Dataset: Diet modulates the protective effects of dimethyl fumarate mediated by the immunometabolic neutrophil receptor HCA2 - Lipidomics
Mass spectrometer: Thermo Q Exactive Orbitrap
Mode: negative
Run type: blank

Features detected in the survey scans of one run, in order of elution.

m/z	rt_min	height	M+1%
1128.898	35.12	1.7e4	-
725.853	35.12	1.5e4	-
851.824	35.15	2.7e4	-
806.526	35.15	2.6e4	-
721.841	35.15	2.6e4	-
916.631	35.15	2.5e4	-
837.752	35.15	2.5e4	-
1267.055	35.15	2.4e4	-
1389.206	35.15	2.3e4	72
1192.754	35.15	2.1e4	-
1264.728	35.15	2.0e4	-
987.069	35.15	1.9e4	-
883.649	35.15	1.9e4	-
1334.148	35.15	1.8e4	-
757.544	35.15	1.7e4	-
944.856	35.15	1.5e4	-
380.922	35.17	2.8e4	-
553.805	35.17	2.8e4	-
752.461	35.17	2.7e4	-
516.796	35.17	2.6e4	-
873.620	35.17	2.4e4	-
448.909	35.17	2.4e4	-
780.492	35.17	2.4e4	-
650.777	35.17	2.4e4	-
636.761	35.17	2.4e4	-
718.764	35.17	2.2e4	-
692.448	35.17	2.1e4	-
812.604	35.17	2.1e4	-
719.484	35.17	2.0e4	-
769.764	35.17	2.0e4	-
716.461	35.17	2.0e4	-
784.536	35.17	1.9e4	-
565.837	35.17	1.9e4	-
1022.799	35.17	1.8e4	-
582.789	35.17	1.8e4	-
410.813	35.17	1.7e4	-
531.756	35.17	1.4e4	-
956.711	35.19	2.5e4	-
809.720	35.19	2.3e4	-
693.811	35.19	2.2e4	-
465.787	35.19	2.1e4	-
1206.774	35.19	1.8e4	-
786.752	35.19	1.7e4	-
750.845	35.21	2.3e4	-
1112.740	35.21	2.1e4	-
821.499	35.21	1.6e4	-
848.866	35.24	2.0e4	-
1128.750	35.26	2.7e4	-
1318.695	35.26	2.1e4	-
1296.805	35.26	1.9e4	-
918.892	35.26	1.6e4	-
877.709	35.26	1.6e4	-
1306.116	35.28	2.5e4	-
1156.930	35.28	2.1e4	-
672.908	35.28	1.9e4	-
966.739	35.28	1.8e4	-
1191.762	35.28	1.7e4	-
828.851	35.31	2.3e4	-
731.836	35.31	2.3e4	-
604.920	35.31	1.9e4	-
652.838	35.31	1.7e4	-
840.874	35.33	2.8e4	-
919.081	35.33	2.4e4	-
1127.900	35.33	2.3e4	-
919.813	35.33	2.3e4	-
717.847	35.33	2.2e4	-
473.092	35.33	1.7e4	-
1268.057	35.35	2.3e4	-
856.801	35.35	2.1e4	-
1100.800	35.35	1.8e4	-
604.873	35.35	1.8e4	-
740.850	35.35	1.8e4	-
1044.836	35.35	1.8e4	-
1476.721	35.35	1.6e4	-
770.865	35.38	2.0e4	-
1554.737	35.38	2.0e4	-
767.869	35.38	2.0e4	-
720.827	35.40	1.4e4	-
393.172	35.42	2.2e4	-
846.586	35.42	1.8e4	-
788.813	35.42	1.6e4	-
763.492	35.42	1.6e4	-
521.894	35.44	1.5e4	-
1239.022	35.46	2.4e4	-
582.789	35.46	1.7e4	-
649.859	35.46	1.5e4	-
1150.800	35.49	2.7e4	-
1055.788	35.49	2.4e4	-
1001.813	35.49	2.3e4	-
840.872	35.49	2.3e4	-
857.819	35.49	2.2e4	-
1126.761	35.49	1.8e4	-
718.446	35.49	1.4e4	-
1147.817	35.51	2.7e4	-
1472.735	35.51	2.6e4	-
1027.832	35.51	2.5e4	-
812.604	35.51	2.2e4	-
821.500	35.51	2.2e4	-
1184.962	35.51	2.0e4	-
692.875	35.51	1.7e4	-
311.202	35.51	1.4e4	-
935.800	35.51	1.3e4	-
770.093	35.53	1.9e4	-
1212.994	35.53	1.8e4	-
1112.823	35.53	1.8e4	-
834.909	35.53	1.7e4	-
786.845	35.55	2.3e4	-
651.366	35.55	1.8e4	-
1966.933	35.55	1.8e4	-
869.849	35.55	1.8e4	-
1108.895	35.55	1.7e4	-
1141.800	35.58	2.6e4	-
962.831	35.58	2.5e4	-
672.862	35.58	2.4e4	-
933.827	35.58	2.2e4	-
760.863	35.58	2.0e4	-
784.537	35.58	2.0e4	-
1337.752	35.58	1.9e4	-
1215.804	35.58	1.6e4	-
583.870	35.60	2.6e4	-
769.765	35.60	2.0e4	-
701.445	35.60	2.0e4	-
747.516	35.60	1.6e4	-
786.752	35.60	1.6e4	-
1079.830	35.62	2.6e4	-
808.839	35.62	1.9e4	-
937.839	35.62	1.8e4	-
838.081	35.62	1.8e4	-
821.842	35.62	1.7e4	-
1318.695	35.65	2.1e4	-
699.481	35.65	1.8e4	-
1241.023	35.65	1.7e4	-
783.106	35.65	1.7e4	-
867.811	35.67	2.8e4	-
721.841	35.67	2.6e4	-
1333.146	35.67	2.0e4	-
800.862	35.67	1.9e4	-
1400.697	35.67	1.5e4	-
600.855	35.67	1.3e4	-
719.861	35.69	2.6e4	-
956.711	35.69	2.2e4	-
1408.735	35.69	2.2e4	-
1201.788	35.69	2.1e4	-
740.849	35.69	2.0e4	-
1106.799	35.69	1.7e4	-
668.843	35.69	1.6e4	-
704.897	35.69	1.5e4	-
966.740	35.71	2.4e4	-
1071.822	35.71	2.3e4	-
1206.773	35.71	1.8e4	-
652.838	35.73	2.2e4	-
799.824	35.73	1.9e4	-
901.652	35.73	1.8e4	-
918.892	35.73	1.7e4	-
511.803	35.73	1.4e4	-
1040.809	35.75	2.3e4	-
924.788	35.75	2.3e4	-
589.880	35.75	2.2e4	-
735.461	35.75	2.1e4	-
718.765	35.75	2.0e4	-
1240.026	35.77	2.6e4	-
848.866	35.77	1.8e4	-
1476.723	35.77	1.7e4	-
697.400	35.77	1.6e4	-
1147.817	35.80	2.7e4	-
797.852	35.80	2.1e4	-
1038.813	35.80	2.1e4	-
1269.764	35.80	2.0e4	-
636.761	35.80	1.8e4	-
1192.754	35.82	2.7e4	-
888.599	35.82	2.6e4	47
1095.818	35.82	2.1e4	-
1394.718	35.82	2.0e4	-
801.863	35.82	1.7e4	-
1058.769	35.82	1.6e4	-
649.859	35.84	2.6e4	-
1250.708	35.84	2.6e4	-
497.169	35.84	2.1e4	-
558.837	35.84	2.0e4	-
1060.762	35.86	2.6e4	-
1362.180	35.86	2.2e4	-
828.768	35.86	2.2e4	-
876.868	35.86	2.0e4	-
716.463	35.86	2.0e4	-
1003.832	35.86	2.0e4	-
1184.962	35.86	1.9e4	-
960.798	35.86	1.7e4	-
984.743	35.86	1.6e4	-
812.605	35.89	1.8e4	-
736.831	35.89	1.6e4	-
1554.737	35.89	1.6e4	-
664.886	35.91	1.9e4	-
908.861	35.91	1.8e4	-
1134.796	35.93	2.5e4	-
1108.896	35.93	2.4e4	-
448.873	35.93	2.0e4	-
700.913	35.93	1.9e4	-
1334.147	35.93	1.8e4	-
632.925	35.93	1.7e4	-
1283.793	35.93	1.6e4	-
974.823	35.93	1.5e4	-
555.840	35.96	2.3e4	-
701.446	35.96	2.0e4	-
410.813	35.96	2.0e4	-
788.813	35.96	1.8e4	-
582.789	35.96	1.7e4	-
916.854	35.98	2.0e4	-
850.904	36.01	2.7e4	-
1138.785	36.01	2.7e4	-
1022.799	36.01	2.6e4	-
821.499	36.01	2.5e4	-
971.833	36.01	2.2e4	-
1058.773	36.01	2.0e4	-
674.887	36.01	1.9e4	-
1128.899	36.01	1.8e4	-
846.585	36.03	2.1e4	-
480.955	36.03	1.9e4	-
500.853	36.03	1.8e4	-
834.558	36.03	1.8e4	-
448.910	36.03	1.7e4	-
497.788	36.03	1.6e4	-
600.855	36.03	1.5e4	-
669.369	36.05	2.3e4	-
956.711	36.05	2.0e4	-
1032.813	36.05	1.9e4	-
838.081	36.05	1.5e4	-
439.102	36.05	1.5e4	-
697.400	36.07	1.9e4	-
751.466	36.07	1.9e4	-
435.895	36.07	1.8e4	-
1128.750	36.09	2.2e4	-
1001.813	36.09	2.2e4	-
769.764	36.09	1.9e4	-
514.894	36.09	1.7e4	-
783.106	36.09	1.4e4	-
766.921	36.09	1.3e4	-
1032.730	36.11	2.1e4	-
1305.112	36.11	2.0e4	-
1070.795	36.11	1.9e4	-
566.130	36.11	1.4e4	-
987.800	36.14	2.6e4	-
812.605	36.14	2.2e4	-
691.452	36.14	2.2e4	-
1095.819	36.14	2.1e4	-
716.463	36.14	2.0e4	-
1472.734	36.14	2.0e4	-
784.536	36.14	1.9e4	-
944.856	36.14	1.9e4	-
1318.692	36.16	2.6e4	-
634.118	36.16	1.5e4	-
1215.805	36.18	2.1e4	-
729.513	36.20	2.3e4	-
928.680	36.20	2.0e4	-
1071.823	36.20	1.9e4	-
652.837	36.20	1.8e4	-
911.682	36.20	1.7e4	-
757.543	36.20	1.6e4	-
639.859	36.20	1.5e4	-
902.898	36.20	1.5e4	-
1124.768	36.22	2.7e4	-
663.848	36.22	2.0e4	-
1296.088	36.22	2.0e4	-
672.861	36.22	1.8e4	-
901.652	36.22	1.6e4	-
685.866	36.22	1.6e4	-
692.875	36.22	1.4e4	-
1044.754	36.25	2.8e4	-
1212.993	36.25	2.4e4	-
297.153	36.25	2.4e4	-
1027.831	36.25	2.3e4	-
780.878	36.25	2.2e4	-
760.780	36.25	2.1e4	-
1540.720	36.25	2.1e4	-
639.838	36.25	2.1e4	-
699.480	36.25	1.6e4	-
1108.895	36.27	2.2e4	-
720.827	36.27	2.1e4	-
582.789	36.27	1.8e4	-
1386.684	36.27	1.7e4	-
604.919	36.27	1.7e4	-
558.837	36.27	1.6e4	-
1082.812	36.32	2.6e4	-
1128.749	36.32	2.1e4	-
799.824	36.32	1.9e4	-
838.852	36.32	1.6e4	-
1005.828	36.32	1.5e4	-
964.743	36.34	1.8e4	-
800.862	36.34	1.6e4	-
1196.739	36.36	2.6e4	-
848.866	36.36	2.4e4	-
717.847	36.36	2.3e4	-
1267.055	36.36	2.2e4	90
788.813	36.36	2.0e4	-
740.849	36.36	1.9e4	-
873.620	36.36	1.8e4	-
692.448	36.36	1.7e4	-
497.788	36.36	1.5e4	-
974.824	36.36	1.5e4	-
311.202	36.36	1.4e4	-
970.827	36.39	2.4e4	-
1134.798	36.39	2.2e4	-
1476.723	36.39	2.1e4	-
435.895	36.39	1.7e4	-
808.524	36.39	1.5e4	-
1333.143	36.41	2.1e4	-
1095.819	36.41	2.0e4	-
500.853	36.43	2.0e4	-
697.401	36.43	1.9e4	-
672.907	36.43	1.9e4	-
511.804	36.43	1.6e4	-
719.484	36.43	1.6e4	-
740.895	36.45	2.3e4	-
1155.933	36.47	2.4e4	-
1127.901	36.47	2.3e4	-
1318.693	36.47	2.1e4	-
674.887	36.47	1.7e4	-
918.891	36.47	1.6e4	-
693.810	36.50	2.5e4	-
760.862	36.50	2.2e4	-
698.764	36.50	1.7e4	-
910.677	36.50	1.7e4	-
906.069	36.50	1.3e4	-
718.764	36.52	1.9e4	-
992.776	36.54	2.7e4	-
987.799	36.54	2.3e4	-
1055.783	36.54	2.1e4	-
856.800	36.54	1.8e4	-
596.897	36.54	1.7e4	-
514.894	36.54	1.7e4	-
838.081	36.54	1.6e4	-
933.829	36.54	1.5e4	-
718.445	36.56	2.5e4	-
828.851	36.56	2.4e4	-
595.861	36.56	2.3e4	-
873.621	36.56	2.2e4	-
788.813	36.56	2.1e4	-
751.466	36.56	2.1e4	-
786.752	36.56	1.9e4	-
896.838	36.56	1.9e4	-
1138.787	36.56	1.9e4	-
714.929	36.56	1.9e4	-
672.861	36.56	1.7e4	-
959.712	36.59	2.4e4	-
1295.083	36.59	1.9e4	-
555.840	36.59	1.8e4	-
780.492	36.59	1.6e4	-
1060.763	36.61	2.4e4	-
769.764	36.61	2.3e4	-
809.720	36.61	2.2e4	-
966.739	36.61	2.2e4	-
465.787	36.61	2.2e4	-
729.513	36.61	1.9e4	-
473.092	36.61	1.7e4	-
735.461	36.63	2.4e4	-
558.837	36.63	1.9e4	-
753.854	36.65	2.6e4	-
497.169	36.65	2.5e4	-
770.864	36.65	1.9e4	-
1212.762	36.84	2.6e4	-
494.913	36.84	2.1e4	-
800.863	36.86	2.8e4	-
964.812	36.86	2.7e4	-
922.822	36.86	2.5e4	-
978.824	36.86	2.2e4	-
1006.796	36.86	1.7e4	-
676.882	36.86	1.7e4	-
668.847	36.89	2.7e4	-
804.823	36.89	1.5e4	-
503.885	36.91	2.3e4	-
666.847	36.91	1.2e4	-
665.850	36.91	1.1e4	-
680.860	36.91	1.1e4	-
600.858	36.94	2.8e4	-
532.871	36.94	2.0e4	-
393.897	36.94	1.9e4	-
614.874	36.94	1.5e4	-
597.861	36.94	1.3e4	-
464.882	36.94	1.1e4	-
396.894	36.97	1.9e4	-
546.886	36.97	1.2e4	-
420.844	37.02	2.3e4	-
390.873	37.02	2.2e4	-
572.858	37.02	1.3e4	-
531.760	37.02	9.8e3	-
567.860	37.11	2.3e4	-
521.818	37.11	2.1e4	-
553.844	37.11	2.1e4	-
362.878	37.11	1.9e4	-
479.807	37.30	1.6e4	-
510.807	37.90	2.1e4	-
684.750	37.90	2.1e4	-
508.807	37.90	1.7e4	-
493.821	37.90	1.6e4	-
543.784	37.90	1.5e4	-
362.877	37.90	1.4e4	-
390.872	37.90	1.3e4	-
654.723	37.90	1.2e4	-
475.811	37.90	1.2e4	-
534.808	37.90	1.1e4	-
438.100	37.90	9.8e3	-
